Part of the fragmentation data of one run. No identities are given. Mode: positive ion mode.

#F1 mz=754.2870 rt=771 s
over 33%:
545.218; 573.215; 605.241; 694.267
8 to 33%:
184.073; 367.123; 380.903; 380.968; 499.214; 517.230; 529.224; 666.265; 692.332; 695.273; 754.286
up to 8%:
97.971; 98.044; 107.029; 133.869; 150.049; 159.053

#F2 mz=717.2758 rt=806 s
over 33%:
540.204; 585.245; 586.247; 643.250
8 to 33%:
455.177; 483.174; 500.118; 527.165; 528.168; 539.202; 557.246; 629.237; 630.279; 658.271; 671.236
up to 8%:
96.131; 109.955; 200.878; 208.967; 293.147; 347.131; 456.181; 501.227; 511.199; 529.217; 576.516; 615.250; 628.223

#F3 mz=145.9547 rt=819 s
over 33%:
62.929; 82.065; 100.076
8 to 33%:
63.928
up to 8%:
56.050; 59.931; 72.081; 103.956; 104.959; 121.967

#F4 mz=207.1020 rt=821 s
over 33%:
115.964
8 to 33%:
84.946; 97.953; 98.961; 116.972
up to 8%:
57.935; 74.937; 102.956; 126.967; 133.975

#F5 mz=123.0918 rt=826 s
over 33%:
123.092
8 to 33%:
67.054; 79.054; 81.070; 82.065
up to 8%:
53.027; 53.039; 55.054; 56.965; 58.998; 65.039; 67.041; 77.038; 80.049; 80.058; 95.049; 95.085; 100.050; 107.068; 108.076

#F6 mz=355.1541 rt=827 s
over 33%:
135.045; 149.061; 167.072
8 to 33%:
97.065; 119.050; 125.061; 131.050; 133.066; 143.087; 149.024; 151.076; 161.061; 163.077; 165.056; 165.092; 171.082; 173.061; 179.072; 181.088; 187.077; 192.079; 201.093; 202.101; 214.875; 218.096; 267.068; 299.094; 314.118

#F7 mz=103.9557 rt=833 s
over 33%:
58.065; 60.081; 62.929
8 to 33%:
60.958

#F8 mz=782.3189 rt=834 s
over 33%:
184.073; 573.249
8 to 33%:
487.211; 601.244; 633.270; 722.297
up to 8%:
473.196; 499.212; 517.224; 527.207; 545.250; 694.288; 695.308; 723.305; 735.265; 750.291; 782.319

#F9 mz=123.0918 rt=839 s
over 33%:
123.091
8 to 33%:
67.054; 79.054; 81.070; 82.065
up to 8%:
53.039; 55.054; 56.965; 58.998; 65.038; 66.891; 67.041; 80.049; 80.057; 95.049; 95.085; 96.081; 108.076

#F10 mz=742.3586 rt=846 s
over 33%:
125.062; 393.177
8 to 33%:
93.071; 95.087; 97.066; 97.102; 109.102; 123.118; 135.046; 149.062; 189.057; 263.111; 323.134; 355.161; 601.532
up to 8%:
105.072; 117.155; 135.083; 137.061; 140.171; 149.806; 159.046; 160.875; 161.134; 242.235; 291.106; 563.715; 599.515

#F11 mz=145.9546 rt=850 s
over 33%:
62.929
8 to 33%:
63.928; 82.065; 100.076
up to 8%:
56.050; 59.930; 103.956; 104.959; 121.967

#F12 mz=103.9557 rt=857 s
over 33%:
58.065; 60.081; 62.929

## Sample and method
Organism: Piper
MS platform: Orbitrap ID-X
Preparation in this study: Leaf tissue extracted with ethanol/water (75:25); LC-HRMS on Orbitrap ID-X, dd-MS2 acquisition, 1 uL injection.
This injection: material: leaf; extract: ethanol/water 75:25; method: LC-HRMS Orbitrap ID-X, dd-MS2, 1 uL injection
Title: Piper Plants LC-HRMS Screening
Accession: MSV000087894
